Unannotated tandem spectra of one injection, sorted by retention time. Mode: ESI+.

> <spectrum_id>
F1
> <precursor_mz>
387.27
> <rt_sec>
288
ProductMz;I
205.13;100
245.41;38
309.88;37
272.91;32
329.89;32
76.35;31
321.36;31
232.01;28
283.86;28
158.93;27
354.88;27
284.88;27
276.94;26
178.14;25

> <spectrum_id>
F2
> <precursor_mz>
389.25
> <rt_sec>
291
ProductMz;I
389.25;100
307.39;26
341.36;23
319.89;22
253.08;19
236.87;18
264.87;18
368.87;17
319.32;17
389.46;17
73.65;17
156.42;17
234.96;17
271.16;17

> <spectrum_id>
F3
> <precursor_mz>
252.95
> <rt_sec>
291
ProductMz;I
234.95;100
252.96;49
216.94;39
198.92;28
109.43;28
172.04;25
74.34;23
230.93;23
181.92;22
169.44;22
220.93;22
196.91;21
236.94;21
183.92;20

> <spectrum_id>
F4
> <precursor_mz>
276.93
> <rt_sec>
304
ProductMz;I
216.94;100
198.93;65
79.95;32
161.91;30
134.95;28
182.94;26
152.96;24
252.96;23
54.42;23
149.50;22
162.93;22
158.92;22
133.07;21
165.09;20

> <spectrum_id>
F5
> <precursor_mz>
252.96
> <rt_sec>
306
ProductMz;I
234.95;100
216.93;60
198.93;38
181.93;33
200.91;27
149.10;26
138.96;24
218.93;24
123.04;23
148.96;21
236.95;21
85.72;20
180.92;20
234.98;19

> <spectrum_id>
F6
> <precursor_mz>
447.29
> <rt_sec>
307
ProductMz;I
447.29;100
235.91;29
327.88;25
340.85;25
210.16;22
306.85;22
240.48;21
311.88;21
326.87;20
304.93;19
392.82;18
291.41;17
331.79;17
410.85;17

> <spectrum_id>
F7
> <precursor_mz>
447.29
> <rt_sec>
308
ProductMz;I
447.29;100
273.10;17
203.18;16
357.86;16
184.21;15
315.81;15
330.86;15
362.85;14
392.04;14
254.91;12
291.91;12
334.99;12
332.86;12
415.87;11

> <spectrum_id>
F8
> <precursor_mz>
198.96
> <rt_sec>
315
ProductMz;I
156.96;100
174.97;85
138.95;71
138.96;67
157.96;59
138.95;47
120.95;46
98.77;40
157.01;39
54.07;38
72.11;32
173.93;32
142.99;31
158.97;30

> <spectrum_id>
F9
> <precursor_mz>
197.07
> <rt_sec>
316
ProductMz;I
174.97;100
138.95;87
120.95;41
156.97;34
169.09;32
138.89;25
110.01;24
121.95;24
176.97;24
116.97;23
151.00;23
128.06;22
67.11;21
158.97;21

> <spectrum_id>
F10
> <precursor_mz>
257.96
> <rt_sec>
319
ProductMz;I
198.93;100
200.95;54
107.05;49
200.91;49
156.15;48
236.96;42
187.06;40
180.90;38
63.75;36
152.98;36
216.96;35
194.91;34
252.95;33
129.39;32

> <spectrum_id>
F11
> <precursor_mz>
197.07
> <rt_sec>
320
ProductMz;I
174.97;100
138.95;74
176.98;48
156.96;46
175.00;35
139.97;29
153.06;29
195.06;29
126.68;28
122.95;26
180.07;26
80.82;26
118.96;26
139.95;24

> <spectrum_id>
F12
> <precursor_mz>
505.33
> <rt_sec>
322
ProductMz;I
505.33;100
385.53;21
284.39;19
184.14;18
266.84;18
399.83;17
135.05;16
429.15;15
281.89;15
343.12;14
284.85;13
334.95;13
427.84;13
443.32;13

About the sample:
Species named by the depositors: Actinomyces
Instrument: maXis
Title: ICBG Stuffs Upload
Repository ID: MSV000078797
